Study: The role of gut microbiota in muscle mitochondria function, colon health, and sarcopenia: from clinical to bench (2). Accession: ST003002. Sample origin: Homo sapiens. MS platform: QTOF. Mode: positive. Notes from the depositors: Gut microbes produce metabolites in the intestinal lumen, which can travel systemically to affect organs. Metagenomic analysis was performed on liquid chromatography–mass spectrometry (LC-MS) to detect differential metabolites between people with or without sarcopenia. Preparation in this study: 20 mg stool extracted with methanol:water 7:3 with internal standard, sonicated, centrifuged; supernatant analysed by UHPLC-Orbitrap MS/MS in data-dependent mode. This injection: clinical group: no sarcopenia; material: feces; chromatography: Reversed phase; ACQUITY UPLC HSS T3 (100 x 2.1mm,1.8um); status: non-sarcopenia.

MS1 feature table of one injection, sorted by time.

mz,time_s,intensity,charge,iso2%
497.235,203,6.6e2,-,-
459.279,203,4.6e2,-,-
332.209,203,4.1e2,-,-
305.159,204,9.6e2,-,-
319.165,204,7.0e2,-,-
213.043,205,4.4e2,-,-
115.076,205,4.2e2,-,-
260.186,206,6.0e2,-,-
304.144,207,3.7e2,-,-
425.188,207,3.5e2,-,-
94.041,207,3.3e2,-,-
232.154,208,9.4e2,-,-
165.091,208,7.8e2,-,-
254.136,208,6.5e2,-,-
214.144,208,4.9e2,-,-
243.121,208,3.6e2,-,-
135.044,209,9.0e2,-,-
81.033,209,3.6e2,-,-
123.081,209,2.7e2,-,-
362.196,209,6.9e2,-,-
259.939,210,2.9e2,-,-
323.148,210,2.4e2,-,-
312.159,210,5.0e2,-,-
541.260,211,4.2e2,-,-
125.096,211,3.3e2,-,-
136.922,211,3.1e2,-,-
210.111,211,7.8e2,-,-
214.048,212,9.6e2,-,-
265.105,212,6.2e2,-,-
230.013,212,5.4e2,-,-
272.186,212,3.6e2,-,-
338.967,213,4.4e2,-,-
53.020,213,4.0e2,-,-
149.096,213,3.5e2,-,-
153.091,213,5.1e2,-,-
125.026,213,3.2e2,-,-
323.157,214,5.0e2,-,-
126.999,214,2.4e2,-,-
253.146,214,8.0e2,-,-
249.110,214,5.7e2,-,-
148.039,214,4.0e2,-,-
239.089,214,3.7e2,-,-
191.107,214,3.6e2,-,-
565.154,215,7.2e2,-,-
107.049,215,5.8e2,-,-
283.113,215,3.8e2,-,-
274.163,215,3.0e2,-,-
137.096,216,2.9e2,-,-
232.003,216,2.4e2,-,-
344.205,217,7.8e2,-,-
174.149,217,7.4e2,-,-
139.112,217,4.2e2,-,-
130.159,217,3.5e2,-,-
125.060,217,3.2e2,-,-
453.342,217,7.2e2,-,-
475.324,217,4.4e2,-,-
539.280,217,4.2e2,-,-
312.158,218,3.2e2,-,-
442.269,218,4.1e2,-,-
195.102,218,3.5e2,-,-
111.044,219,4.5e2,-,-
181.086,219,4.3e2,-,-
71.953,219,3.0e2,-,-
269.137,220,5.8e2,-,-
127.075,220,5.8e2,-,-
151.075,220,4.7e2,-,-
274.164,220,3.8e2,-,-
165.130,220,3.3e2,-,-
295.116,220,3.2e2,-,-
85.029,220,3.1e2,-,-
149.096,220,2.9e2,-,-
207.100,220,9.7e2,-,-
323.158,220,9.1e2,-,-
345.141,220,8.8e2,-,-
211.034,220,8.7e2,-,-
241.105,220,8.1e2,-,-
125.096,220,7.7e2,-,-
113.060,220,7.3e2,-,-
283.115,220,6.1e2,-,-
182.081,220,5.9e2,-,-
109.065,220,5.7e2,-,-
79.055,220,5.7e2,-,-
621.295,220,5.6e2,-,-
246.043,220,5.0e2,-,-
97.065,220,4.9e2,-,-
332.197,220,4.4e2,-,-
352.115,220,4.4e2,-,-
121.101,220,4.2e2,-,-
209.079,220,4.1e2,-,-
169.085,220,4.1e2,-,-
155.070,220,3.9e2,-,-
255.121,220,3.8e2,-,-
257.138,220,3.7e2,-,-
105.070,220,3.1e2,-,-
309.131,220,3.1e2,-,-
193.084,220,2.8e2,-,-
163.112,220,2.6e2,-,-
265.038,221,8.3e2,-,-
312.123,221,4.7e2,-,-
137.097,221,3.3e2,-,-
214.108,221,7.4e2,-,-
330.133,221,6.2e2,-,-
93.070,221,5.5e2,-,-
205.122,221,5.0e2,-,-
318.183,221,3.8e2,-,-
213.112,221,3.6e2,-,-
314.139,221,3.6e2,-,-
332.150,221,3.4e2,-,-
111.081,221,3.1e2,-,-
225.148,222,8.1e2,-,-
285.131,222,3.9e2,-,-
77.039,222,3.7e2,-,-
85.065,222,5.2e2,-,-
74.932,223,3.1e2,-,-
211.095,223,3.9e2,-,-
272.185,223,3.7e2,-,-
95.049,224,6.6e2,-,-
193.123,224,4.4e2,-,-
119.085,224,2.9e2,-,-
136.923,224,2.8e2,-,-
87.044,225,9.5e2,-,-
418.233,225,6.8e2,-,-
299.109,225,6.3e2,-,-
337.164,225,3.8e2,-,-
274.163,225,3.0e2,-,-
338.967,225,4.5e2,-,-
133.102,225,3.1e2,-,-
71.049,225,4.2e2,-,-
125.026,225,2.9e2,-,-
80.948,226,3.4e2,-,-
283.115,226,3.2e2,-,-
191.022,226,2.9e2,-,-
149.096,226,2.7e2,-,-
98.962,227,3.2e2,-,-
139.075,227,3.1e2,-,-
53.019,227,2.7e2,-,-
374.253,227,3.5e2,-,-
314.175,228,3.4e2,-,-
131.950,228,2.5e2,-,-
657.365,229,5.4e2,-,-
169.122,229,4.5e2,-,-
163.112,229,3.3e2,-,-
165.130,229,2.5e2,-,-
346.221,230,6.3e2,-,-
172.133,230,7.2e2,-,-
303.170,230,3.8e2,-,-
137.096,230,3.1e2,-,-
499.267,230,3.1e2,-,-
416.264,231,7.9e2,-,-
169.085,231,3.9e2,-,-
83.050,231,2.6e2,-,-
104.993,231,7.0e2,-,-
262.981,231,5.4e2,-,-
141.040,231,3.6e2,-,-
115.076,231,2.5e2,-,-
267.159,232,4.8e2,-,-
319.152,232,4.5e2,-,-
243.121,232,3.4e2,-,-
181.106,233,5.9e2,-,-
182.111,233,4.7e2,-,-
311.149,233,9.2e2,-,-
235.107,233,7.1e2,-,-
344.243,233,5.1e2,-,-
342.227,233,4.5e2,-,-
268.136,233,4.4e2,-,-
436.211,233,3.7e2,-,-
201.110,233,3.1e2,-,-
155.107,234,7.3e2,-,-
257.090,234,3.2e2,-,-
199.095,234,4.9e2,-,-
169.122,234,3.1e2,-,-
696.434,235,9.3e2,-,-
418.233,235,8.4e2,-,-
107.086,235,6.2e2,-,-
151.112,235,4.4e2,-,-
141.091,235,4.3e2,-,-
149.096,235,3.5e2,-,-
372.237,235,3.0e2,-,-
211.034,235,9.3e2,-,-
91.055,235,4.7e2,-,-
287.021,235,3.9e2,-,-
335.147,235,3.9e2,-,-
329.149,235,3.6e2,-,-
257.137,235,2.9e2,-,-
236.184,235,2.8e2,-,-
246.044,236,9.0e2,-,-
371.080,236,6.6e2,-,-
194.115,236,5.2e2,-,-
253.105,236,5.0e2,-,-
299.091,236,4.0e2,-,-
111.044,236,3.8e2,-,-
139.075,236,3.2e2,-,-
293.136,236,7.8e2,-,-
297.131,236,7.4e2,-,-
263.126,236,6.7e2,-,-
339.178,236,6.2e2,-,-
265.142,236,6.0e2,-,-
285.131,236,5.6e2,-,-
299.146,236,5.5e2,-,-
255.121,236,5.2e2,-,-
283.115,236,4.9e2,-,-
295.116,236,4.6e2,-,-
309.131,236,4.4e2,-,-
386.044,236,4.3e2,-,-
119.085,236,3.2e2,-,-
211.095,236,2.9e2,-,-
327.141,236,2.8e2,-,-
181.086,236,2.7e2,-,-
297.168,237,8.1e2,-,-
199.133,237,7.5e2,-,-
337.162,237,7.0e2,-,-
283.152,237,5.7e2,-,-
321.168,237,5.1e2,-,-
323.147,237,3.7e2,-,-
121.101,237,3.5e2,-,-
255.159,237,9.3e2,-,-
179.107,237,7.1e2,-,-
215.127,237,4.3e2,-,-
137.097,237,4.1e2,-,-
67.055,237,3.9e2,-,-
402.154,237,3.5e2,-,-
292.176,237,3.1e2,-,-
355.172,237,2.9e2,-,-
155.070,237,2.8e2,-,-
95.086,238,6.6e2,-,-
419.133,238,6.1e2,-,-
619.138,238,5.4e2,-,-
99.044,238,9.8e2,-,-
273.076,238,6.5e2,-,-
113.097,238,4.7e2,-,-
257.175,238,4.0e2,-,-
183.138,239,6.6e2,-,-
97.065,239,4.1e2,-,-
165.129,239,2.5e2,-,-
740.462,239,7.0e2,-,-
123.081,239,5.3e2,-,-
169.086,239,3.6e2,-,-
307.163,239,3.4e2,-,-
163.112,239,3.2e2,-,-
358.222,239,3.2e2,-,-
262.982,239,2.9e2,-,-
214.987,240,4.6e2,-,-
436.176,240,3.9e2,-,-
400.154,240,3.6e2,-,-
236.149,240,3.0e2,-,-
278.036,240,4.1e2,-,-
196.032,240,4.1e2,-,-
256.055,240,3.8e2,-,-
111.081,240,3.0e2,-,-
529.292,241,6.5e2,-,-
288.180,241,3.8e2,-,-
102.969,241,3.5e2,-,-
141.041,241,2.7e2,-,-
107.967,241,3.6e2,-,-
274.166,241,3.4e2,-,-
157.975,242,4.1e2,-,-
258.171,242,3.8e2,-,-
197.153,242,2.8e2,-,-
314.196,242,2.8e2,-,-
265.144,242,4.6e2,-,-
104.993,242,4.5e2,-,-
175.028,242,3.0e2,-,-
274.201,243,4.0e2,-,-
363.082,243,4.0e2,-,-
77.039,243,5.9e2,-,-
324.123,243,4.0e2,-,-
94.041,243,3.7e2,-,-
250.045,244,5.2e2,-,-
208.060,244,5.1e2,-,-
291.113,244,4.1e2,-,-
285.054,244,5.8e2,-,-
176.070,244,5.6e2,-,-
220.137,244,5.4e2,-,-
333.124,244,4.4e2,-,-
134.060,244,4.1e2,-,-
275.118,244,4.0e2,-,-
118.066,244,3.3e2,-,-
203.110,244,3.2e2,-,-
229.144,244,2.6e2,-,-
449.101,245,6.6e2,-,-
328.211,245,5.2e2,-,-
349.118,245,4.7e2,-,-
198.023,245,4.3e2,-,-
299.144,245,4.1e2,-,-
277.142,245,3.0e2,-,-
107.070,246,3.2e2,-,-
193.122,246,5.9e2,-,-
153.091,246,3.1e2,-,-
309.168,246,2.4e2,-,-
109.101,247,8.5e2,-,-
360.160,248,4.2e2,-,-
257.174,248,3.0e2,-,-
325.076,249,9.6e2,-,-
630.169,249,5.6e2,-,-
136.075,249,4.3e2,-,-
431.133,249,7.3e2,-,-
345.097,249,5.3e2,-,-
607.310,251,6.4e2,-,-
213.149,251,3.9e2,-,-
183.139,251,3.3e2,-,-
155.107,251,3.2e2,-,-
355.172,251,2.9e2,-,-
151.075,251,2.7e2,-,-
237.148,252,7.9e2,-,-
195.138,252,5.6e2,-,-
323.184,252,4.0e2,-,-
69.995,252,3.9e2,-,-
163.112,252,2.6e2,-,-
239.164,252,6.4e2,-,-
100.076,252,3.2e2,-,-
229.143,252,3.0e2,-,-
139.075,252,3.0e2,-,-
372.238,252,2.7e2,-,-
153.091,252,2.3e2,-,-
197.153,253,4.4e2,-,-
175.028,253,3.9e2,-,-
217.106,253,3.3e2,-,-
276.181,253,2.7e2,-,-
81.033,253,4.4e2,-,-
299.147,253,3.7e2,-,-
72.938,253,3.4e2,-,-
141.040,253,2.3e2,-,-
381.200,254,6.0e2,-,-
595.347,254,4.2e2,-,-
210.114,254,2.9e2,-,-
219.138,254,2.8e2,-,-
141.091,254,3.9e2,-,-
214.987,254,3.8e2,-,-
314.196,254,3.1e2,-,-
509.271,255,7.5e2,-,-
265.105,255,3.3e2,-,-
255.122,255,3.1e2,-,-
165.091,255,4.1e2,-,-
309.167,255,2.9e2,-,-
183.101,255,2.9e2,-,-
187.065,256,5.2e2,-,-
159.992,256,3.4e2,-,-
85.029,256,4.4e2,-,-
467.300,256,3.8e2,-,-
102.969,256,3.4e2,-,-
265.023,257,4.4e2,-,-
374.253,257,8.4e2,-,-
384.159,258,5.0e2,-,-
337.162,259,6.8e2,-,-
489.314,259,4.4e2,-,-
205.049,259,6.7e2,-,-
317.099,260,9.3e2,-,-
141.091,260,2.9e2,-,-
405.245,260,3.4e2,-,-
201.087,261,7.3e2,-,-
57.071,261,6.1e2,-,-
491.260,261,5.7e2,-,-
80.948,261,2.8e2,-,-
308.186,262,9.8e2,-,-
468.248,262,8.0e2,-,-
306.169,262,7.9e2,-,-
264.076,262,7.8e2,-,-
343.104,262,6.2e2,-,-
245.124,262,4.1e2,-,-
511.327,262,3.9e2,-,-
283.083,262,3.6e2,-,-
337.170,263,7.6e2,-,-
55.055,263,6.0e2,-,-
72.938,263,2.8e2,-,-
101.096,263,9.1e2,-,-
83.086,263,7.3e2,-,-
359.158,264,5.9e2,-,-
367.210,264,3.2e2,-,-
372.237,265,3.7e2,-,-
234.999,265,3.5e2,-,-
533.340,265,3.2e2,-,-
302.986,265,6.1e2,-,-
309.168,265,3.8e2,-,-
253.180,265,3.1e2,-,-
365.195,265,3.0e2,-,-
267.158,266,2.9e2,-,-
197.153,266,4.0e2,-,-
307.151,266,3.7e2,-,-
219.138,266,2.7e2,-,-
337.162,267,4.6e2,-,-
349.199,267,3.3e2,-,-
288.217,267,8.2e2,-,-
555.354,268,4.4e2,-,-
319.152,268,2.9e2,-,-
133.084,269,6.4e2,-,-
315.086,269,6.0e2,-,-
282.211,269,5.1e2,-,-
146.092,269,4.7e2,-,-
472.293,269,9.3e2,-,-
135.098,269,8.9e2,-,-
258.129,269,7.1e2,-,-
134.091,269,7.1e2,-,-
147.098,269,5.7e2,-,-
161.079,269,4.8e2,-,-
180.082,269,3.7e2,-,-
164.103,269,3.7e2,-,-
160.991,269,3.3e2,-,-
306.264,270,7.5e2,-,-
304.119,270,6.3e2,-,-
282.138,270,5.8e2,-,-
